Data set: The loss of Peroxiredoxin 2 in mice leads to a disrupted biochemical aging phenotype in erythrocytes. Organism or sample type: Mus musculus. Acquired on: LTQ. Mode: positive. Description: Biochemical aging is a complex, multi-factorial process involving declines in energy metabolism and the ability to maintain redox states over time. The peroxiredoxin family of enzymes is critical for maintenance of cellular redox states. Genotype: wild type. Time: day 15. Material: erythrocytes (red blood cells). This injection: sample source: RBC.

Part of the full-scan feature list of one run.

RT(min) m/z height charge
5.08 412.2 3.9e4 -
5.08 294.1 3.0e4 -
5.08 695.6 1.8e4 -
5.08 694.5 1.4e4 -
5.08 732.4 1.4e4 -
5.09 424.5 4.8e4 -
5.09 255.2 4.0e4 -
5.09 453.2 3.8e4 -
5.09 717.1 3.4e4 -
5.09 448.2 2.9e4 -
5.09 425.5 2.9e4 -
5.09 408.3 2.0e4 -
5.09 496.2 1.3e4 -
5.09 744.7 9.7e3 -
5.09 446.2 7.7e4 -
5.09 415.2 6.9e4 -
5.09 460.2 6.7e4 -
5.09 528.2 5.9e4 1
5.09 831.0 3.4e4 -
5.09 523.0 2.2e4 -
5.09 516.2 2.0e4 -
5.09 832.4 1.6e4 -
5.09 581.3 1.4e4 -
5.09 705.3 1.3e4 -
5.09 471.3 1.1e4 -
5.10 854.6 5.4e4 1
5.10 445.4 5.2e4 -
5.10 563.4 4.1e4 -
5.10 866.6 3.2e4 -
5.10 558.2 3.0e4 1
5.10 707.4 2.3e4 -
5.10 811.9 2.2e4 -
5.10 515.3 2.2e4 -
5.10 524.1 1.7e4 -
5.10 657.4 1.6e4 -
5.10 971.1 1.6e4 -
5.10 541.2 1.0e4 -
5.11 586.0 3.3e4 -
5.11 235.1 3.0e4 -
5.11 222.2 2.4e4 -
5.11 275.3 2.4e4 -
5.11 308.1 2.3e4 -
5.11 853.4 2.0e4 -
5.11 572.5 1.9e4 -
5.11 527.0 1.7e4 -
5.11 741.9 1.5e4 -
5.11 534.3 1.4e4 -
5.11 589.8 1.2e4 -
5.11 722.6 1.0e4 -
5.11 435.2 7.7e4 -
5.11 330.1 6.8e4 -
5.11 477.9 4.4e4 -
5.11 331.1 3.9e4 -
5.11 575.9 3.8e4 -
5.11 335.2 3.4e4 -
5.11 295.2 2.4e4 -
5.11 787.5 2.0e4 -
5.11 829.7 1.9e4 -
5.11 704.5 1.6e4 -
5.11 650.5 1.4e4 -
5.11 813.3 1.4e4 -
5.11 491.2 1.3e4 -
5.11 518.2 1.3e4 -
5.12 165.0 6.1e4 -
5.12 422.2 5.8e4 -
5.12 835.0 5.4e4 1
5.12 440.3 5.3e4 -
5.12 421.2 5.3e4 -
5.12 273.2 5.1e4 -
5.12 399.3 4.9e4 -
5.12 423.3 4.9e4 -
5.12 459.0 4.5e4 -
5.12 458.0 4.4e4 -
5.12 309.2 3.7e4 -
5.12 310.1 3.4e4 -
5.12 552.4 3.0e4 -
5.12 447.2 2.7e4 -
5.12 315.2 2.6e4 -
5.12 766.4 2.5e4 -
5.12 380.1 2.4e4 -
5.12 451.0 2.4e4 -
5.12 461.2 1.9e4 -
5.12 748.7 1.8e4 -
5.12 529.1 1.8e4 -
5.12 708.4 1.7e4 -
5.12 520.1 1.7e4 -
5.12 494.1 1.6e4 -
5.12 729.0 1.5e4 -
5.12 640.5 1.4e4 -
5.12 815.5 1.4e4 -
5.12 138.2 1.3e4 -
5.12 358.3 6.8e4 -
5.12 547.4 3.4e4 1
5.12 619.4 3.0e4 -
5.12 312.3 2.7e4 -
5.12 702.2 2.7e4 -
5.12 658.3 2.2e4 1
5.12 593.4 1.6e4 -
5.12 564.4 1.4e4 -
5.12 642.3 1.1e4 -
